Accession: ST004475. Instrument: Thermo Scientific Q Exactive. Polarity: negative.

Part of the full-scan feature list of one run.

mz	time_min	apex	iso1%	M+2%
307.095	2.87	7.2e4	-	-
89.052	2.87	6.3e4	-	-
232.975	2.87	6.2e4	-	-
132.917	2.87	4.6e4	-	-
299.006	2.87	3.5e4	-	-
165.038	2.88	2.9e5	-	-
143.021	2.88	2.3e5	-	-
164.004	2.88	1.1e5	-	-
182.922	2.88	9.2e4	-	-
246.981	2.88	7.3e4	-	-
204.970	2.88	5.5e4	-	-
202.026	2.88	3.6e4	-	-
263.012	2.88	3.5e4	-	-
244.100	2.89	3.5e5	-	-
300.106	2.89	6.6e4	-	-
134.916	2.89	5.0e4	-	-
123.947	2.89	4.7e4	-	-
134.816	2.89	4.7e4	-	-
132.819	2.89	4.3e4	-	-
123.858	2.89	4.1e4	-	-
222.030	2.89	3.9e4	-	-
127.015	2.89	3.8e4	-	-
141.071	2.90	3.1e5	-	-
146.082	2.90	1.8e5	-	-
160.935	2.90	1.2e5	-	-
168.013	2.90	1.0e5	-	-
143.991	2.90	1.0e5	-	-
177.077	2.90	8.0e4	-	-
103.025	2.90	6.6e4	-	-
139.020	2.90	5.0e4	-	-
167.016	2.90	4.9e4	-	-
88.040	2.91	1.2e5	-	-
181.009	2.91	9.5e4	-	-
138.988	2.91	9.2e4	-	-
243.103	2.91	8.7e4	-	-
184.919	2.91	4.3e4	-	-
201.025	2.92	2.6e5	-	-
130.040	2.92	1.2e5	-	-
162.960	2.92	3.8e4	-	-
98.949	2.92	3.8e4	-	-
159.939	2.92	3.7e4	-	-
151.026	2.93	6.2e4	-	-
133.051	2.93	5.6e4	-	-
147.066	2.93	4.1e4	-	-
246.075	2.94	2.3e5	15	-
98.025	2.94	1.9e5	-	-
175.025	2.94	1.7e5	-	-
295.050	2.94	5.3e4	-	-
335.171	2.94	4.2e4	-	-
347.171	2.94	4.1e4	-	-
140.964	2.95	2.8e5	-	-
157.087	2.95	2.5e5	-	-
130.135	2.95	1.1e5	-	-
165.069	2.95	4.9e4	-	-
340.034	2.95	3.8e4	-	-
151.051	2.95	3.6e4	-	-
79.957	2.96	2.4e5	-	-
162.056	2.96	1.3e5	-	-
322.069	2.96	9.7e4	-	-
181.966	2.96	9.1e4	-	-
185.118	2.96	8.1e4	-	-
285.086	2.96	5.8e4	-	-
158.061	2.96	5.4e4	-	-
120.987	2.96	4.8e4	-	-
76.012	2.96	4.1e4	-	-
208.985	2.97	3.3e5	-	-
254.015	2.97	1.6e5	-	-
144.045	2.97	1.1e5	-	-
116.051	2.97	1.1e5	-	-
245.103	2.97	9.2e4	-	-
183.066	2.97	6.5e4	-	-
84.009	2.97	5.9e4	-	-
206.942	2.97	4.8e4	-	-
163.076	2.97	3.8e4	-	-
118.993	2.97	3.6e4	-	-
114.936	2.98	3.0e5	-	-
185.082	2.98	2.2e5	-	-
143.916	2.98	8.0e4	-	-
216.088	2.98	4.4e4	-	-
173.956	2.98	4.1e4	-	-
142.066	2.98	3.8e4	-	-
193.108	2.98	3.7e4	-	-
110.036	2.98	3.5e4	-	-
165.056	2.99	6.6e4	-	-
343.118	2.99	3.7e4	-	-
216.041	2.99	3.5e4	-	-
152.035	3.00	5.1e4	-	-
315.145	3.00	3.8e4	-	-
229.992	3.00	3.5e4	-	-
119.077	3.00	3.5e4	-	-
271.004	3.01	3.6e5	-	-
384.088	3.01	1.7e5	-	-
112.041	3.01	1.2e5	-	-
273.000	3.01	4.2e4	-	-
418.000	3.01	3.9e4	-	-
183.102	3.03	1.0e5	-	-
74.024	3.03	8.1e4	-	-
144.067	3.03	5.3e4	-	-
196.073	3.03	3.9e4	-	-
137.036	3.04	8.5e4	-	-
